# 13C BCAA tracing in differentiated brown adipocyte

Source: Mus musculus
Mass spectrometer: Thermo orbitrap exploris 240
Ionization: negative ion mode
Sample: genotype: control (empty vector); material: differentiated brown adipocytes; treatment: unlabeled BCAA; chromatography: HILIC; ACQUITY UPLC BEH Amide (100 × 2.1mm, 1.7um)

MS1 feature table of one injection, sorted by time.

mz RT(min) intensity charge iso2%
319.055 5.20 2.3e5 - -
535.183 5.20 1.6e5 - -
538.157 5.20 1.3e5 - -
379.067 5.20 9.0e4 - -
332.097 5.22 9.1e5 - -
444.204 5.22 4.9e5 - -
219.101 5.22 3.6e5 - -
363.140 5.22 2.8e5 - -
203.086 5.22 2.7e5 - -
244.100 5.22 2.6e5 - -
203.087 5.22 2.5e5 - -
321.081 5.22 2.2e5 - -
372.177 5.22 2.1e5 - -
146.082 5.22 2.0e5 - -
305.097 5.22 1.2e5 - -
201.071 5.22 1.1e5 - -
319.115 5.22 1.1e5 - -
109.305 5.22 1.1e5 - -
292.036 5.22 1.0e5 - -
298.030 5.22 9.9e4 - -
201.007 5.22 8.6e4 - -
221.801 5.23 6.3e5 - -
223.798 5.23 5.3e5 - -
119.035 5.23 5.1e5 - -
225.796 5.23 3.0e5 - -
379.172 5.23 2.5e5 - -
179.038 5.23 1.9e5 - -
235.182 5.23 1.8e5 1 -
382.093 5.23 1.0e5 - -
119.017 5.23 9.1e4 - -
307.036 5.23 8.8e4 - -
227.793 5.23 8.6e4 - -
398.083 5.23 8.0e4 - -
222.135 5.25 1.1e6 - -
212.091 5.25 4.4e5 - -
288.077 5.25 2.9e5 - -
228.084 5.25 1.6e5 - -
236.879 5.25 1.5e5 - -
226.076 5.25 7.9e4 - -
114.936 5.26 1.1e6 - -
279.084 5.26 1.3e5 - -
103.957 5.26 1.3e5 - -
370.079 5.26 1.2e5 - -
242.078 5.26 1.1e5 - -
222.980 5.26 1.0e5 - -
143.991 5.28 1.3e5 - -
283.078 5.29 7.7e5 1 -
197.043 5.29 5.8e5 - -
219.978 5.29 1.7e5 - -
172.958 5.29 1.4e5 - -
256.060 5.29 1.2e5 - -
124.984 5.32 3.4e5 - -
184.032 5.32 2.0e5 - -
307.112 5.33 7.2e5 1 -
351.102 5.33 4.7e5 1 -
354.074 5.33 2.7e5 1 -
357.048 5.33 2.0e5 1 -
238.083 5.33 1.9e5 - -
185.013 5.33 1.3e5 - -
259.094 5.33 1.0e5 - -
373.084 5.33 1.0e5 - -
330.030 5.33 8.9e4 - -
436.079 5.33 8.2e4 - -
430.060 5.33 7.7e4 - -
148.044 5.35 1.0e6 - -
308.048 5.35 9.9e4 - -
187.042 5.35 7.6e4 - -
285.094 5.36 1.1e5 - -
335.121 5.36 9.9e4 - -
230.047 5.37 4.5e5 - -
233.021 5.37 3.7e5 - -
306.033 5.37 3.2e5 - -
328.108 5.37 1.5e5 - -
388.036 5.37 1.2e5 - -
319.077 5.37 8.7e4 - -
272.063 5.39 3.4e5 - -
150.040 5.39 2.0e5 1 -
296.099 5.39 1.7e5 - -
245.043 5.39 9.8e4 - -
335.067 5.40 7.4e5 1 4
146.046 5.40 2.7e5 - -
139.026 5.40 1.1e5 - -
398.123 5.40 8.4e4 - -
355.073 5.41 8.4e5 1 5
667.191 5.41 7.5e5 1 -
431.060 5.41 2.8e5 1 -
369.068 5.41 2.4e5 - -
371.051 5.41 1.9e5 - -
689.173 5.41 1.8e5 - -
227.067 5.41 1.8e5 1 -
324.051 5.41 1.7e5 - -
606.170 5.41 1.2e5 - -
116.035 5.41 1.2e5 - -
321.051 5.41 1.0e5 - -
171.027 5.41 9.1e4 - -
371.064 5.41 8.4e4 - -
176.056 5.41 7.7e4 - -
418.069 5.43 3.0e5 1 -
201.026 5.43 2.7e5 - -
130.051 5.43 2.1e5 - -
